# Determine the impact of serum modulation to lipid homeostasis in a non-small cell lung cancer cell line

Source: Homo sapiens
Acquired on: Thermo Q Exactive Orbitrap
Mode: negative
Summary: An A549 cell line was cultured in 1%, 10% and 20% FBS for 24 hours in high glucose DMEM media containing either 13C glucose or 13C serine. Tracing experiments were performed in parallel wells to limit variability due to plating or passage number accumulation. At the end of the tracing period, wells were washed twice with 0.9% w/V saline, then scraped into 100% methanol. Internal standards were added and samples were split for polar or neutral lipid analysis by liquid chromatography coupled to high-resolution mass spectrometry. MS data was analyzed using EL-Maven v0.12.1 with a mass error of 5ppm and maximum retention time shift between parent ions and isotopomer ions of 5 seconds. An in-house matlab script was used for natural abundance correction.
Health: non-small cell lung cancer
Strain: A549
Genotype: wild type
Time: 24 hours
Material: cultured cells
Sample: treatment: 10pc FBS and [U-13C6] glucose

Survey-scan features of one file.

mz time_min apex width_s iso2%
1135.207 20.57 4.0e5 187 -
875.695 20.59 8.5e5 10 -
845.684 20.61 1.0e6 13 25
872.692 20.63 3.9e6 6 18
878.712 20.63 2.3e6 6 60
882.725 20.63 9.5e5 5 65
862.663 20.63 7.5e5 6 30
890.752 20.63 4.6e5 6 84
940.681 20.63 4.2e5 6 23
886.739 20.63 4.2e5 6 108
826.685 20.63 4.2e5 6 20
868.683 20.63 4.0e5 5 63
894.766 20.63 2.9e5 5 61
699.668 20.68 5.7e6 5 9
689.640 20.68 2.2e6 6 25
716.658 20.68 7.2e5 6 11
698.662 20.69 3.5e5 5 -
696.638 20.70 3.2e5 5 53
692.625 20.71 8.6e5 5 40
682.596 20.72 3.4e5 6 26
862.712 20.81 8.4e5 18 -
856.697 20.81 6.8e5 5 20
864.719 20.81 6.6e5 16 -
866.730 20.81 5.0e5 5 -
868.732 20.81 3.3e5 16 -
885.715 20.84 6.4e5 11 27
850.641 20.92 3.6e5 6 43
865.719 20.93 7.6e5 13 -
859.699 20.94 7.1e6 13 34
863.713 20.94 1.2e6 12 -
927.687 20.94 7.1e5 13 35
849.670 20.94 6.1e5 13 30
869.732 20.94 6.0e5 12 99
867.726 20.94 5.8e5 13 -
873.746 20.94 5.1e5 12 -
875.753 20.94 3.8e5 12 -
1007.180 21.26 4.5e5 162 -
609.597 21.30 6.4e5 5 9
828.656 21.44 4.6e5 7 53
694.641 21.45 9.3e5 5 71
698.654 21.46 6.5e5 5 81
708.687 21.46 4.4e5 5 83
704.674 21.46 4.1e5 5 109
702.667 21.46 3.5e5 5 -
684.611 21.46 3.5e5 6 -
627.116 22.39 6.9e5 225 -
563.102 22.42 3.4e5 226 -
654.135 23.62 4.0e5 227 -
699.143 23.80 4.9e5 1042 -
510.121 24.44 4.6e5 987 -
665.176 24.48 7.0e5 1017 -
637.145 24.52 1.2e7 1038 2
765.172 24.52 1.2e7 1016 -
829.186 24.52 1.0e7 1008 -
573.131 24.52 8.1e6 1059 2
957.214 24.52 7.2e6 1007 -
1021.227 24.52 6.1e6 1000 -
1085.242 24.52 4.9e6 995 -
679.156 24.52 2.3e6 1007 -
743.170 24.52 2.1e6 1001 -
807.184 24.52 2.0e6 996 -
639.124 24.52 1.8e6 1017 -
871.198 24.52 1.7e6 799 -
767.152 24.52 1.6e6 1011 -
831.165 24.52 1.4e6 1007 -
935.211 24.52 1.3e6 988 -
793.204 24.52 7.1e5 1005 -
601.162 24.52 5.1e5 1022 -
701.158 24.53 1.2e7 1026 3
893.200 24.53 8.7e6 1007 4
1149.255 24.53 4.0e6 841 -
509.117 24.53 2.7e6 1085 -
615.143 24.53 2.0e6 1016 -
703.138 24.53 1.8e6 1023 -
575.110 24.53 1.4e6 1037 -
729.190 24.53 7.5e5 1008 -
779.188 24.53 6.6e5 1010 -
651.160 24.53 6.6e5 1018 -
857.218 24.53 6.2e5 1005 -
921.231 24.53 5.3e5 993 -
763.157 24.53 5.2e5 1023 -
891.184 24.53 5.0e5 1009 -
685.127 24.53 3.0e5 1035 -
827.170 24.54 5.0e5 1018 -
843.202 24.55 5.9e5 1004 -
744.173 24.55 5.4e5 1007 -
1035.243 24.55 3.6e5 792 -
1099.257 24.55 2.9e5 697 -
551.128 24.56 1.4e6 1029 -
511.097 24.56 8.1e5 1040 -
907.215 24.56 5.2e5 1000 -
665.140 24.56 2.9e5 822 -
487.115 24.57 6.2e5 976 -
569.136 24.59 3.6e5 1014 -
715.174 25.83 6.9e5 1016 -
587.147 27.70 4.9e5 1035 -
339.200 29.74 3.7e5 891 -
325.184 30.30 1.2e6 892 -
311.169 30.30 9.8e5 888 -
635.129 30.68 3.8e5 1026 -
297.153 31.54 4.0e5 853 -
1102.232 31.88 7.1e5 615 -
885.150 32.24 3.1e5 573 -
821.136 33.50 3.8e5 574 -
1038.218 33.51 7.8e5 483 -
1166.245 33.51 6.5e5 616 -
629.113 33.68 3.1e5 353 -
669.127 33.73 3.5e5 463 -
925.182 33.84 3.1e5 472 -
563.102 33.87 5.0e5 426 -
691.130 33.88 1.5e6 432 -
974.205 33.88 8.5e5 482 -
757.123 33.88 4.6e5 571 -
693.127 33.88 4.1e5 434 -
627.116 33.89 1.1e6 427 -
1140.229 33.89 3.4e5 481 -
861.169 33.89 3.3e5 482 -
820.160 33.90 4.2e5 428 -
756.147 33.93 3.6e5 426 -
975.209 33.93 2.9e5 465 -
565.082 33.93 2.8e5 467 -
846.177 33.94 9.7e5 466 -
654.135 33.94 5.9e5 464 -
733.141 33.94 3.7e5 466 -
797.155 33.94 3.5e5 468 -
910.190 33.95 9.6e5 468 6
692.133 33.95 3.2e5 429 -
1139.226 33.97 9.2e5 572 -
884.174 34.01 4.0e5 465 -
989.196 34.02 2.9e5 473 -
1012.202 34.03 3.9e5 468 -
1039.222 34.03 2.9e5 482 -
757.141 34.04 4.3e5 388 -
295.050 34.05 3.2e5 76 -
949.183 34.06 3.2e5 316 -
782.163 34.12 9.7e5 466 -
821.155 34.13 4.1e5 336 -
755.144 34.15 1.6e6 463 -
883.171 34.15 1.6e6 463 -
1075.213 34.15 1.0e6 481 22
885.169 34.15 3.5e5 430 -
819.157 34.16 1.6e6 426 -
947.185 34.16 1.4e6 466 -
1011.199 34.16 1.2e6 468 -
718.149 34.16 8.3e5 464 -
693.109 34.16 4.5e5 571 -
629.095 34.16 4.1e5 471 -
948.189 34.21 3.8e5 469 -
237.091 34.42 5.4e6 72 1
305.079 34.47 9.5e5 60 -
253.087 34.47 3.9e5 60 -
387.115 34.57 3.1e5 51 -
384.936 34.81 4.8e5 35 -
520.911 34.81 4.0e5 30 -
248.961 34.82 7.0e5 38 -
316.948 34.82 6.9e5 36 -
452.924 34.83 4.4e5 33 -
588.900 34.86 3.5e5 29 -
235.926 35.10 7.1e5 32 1
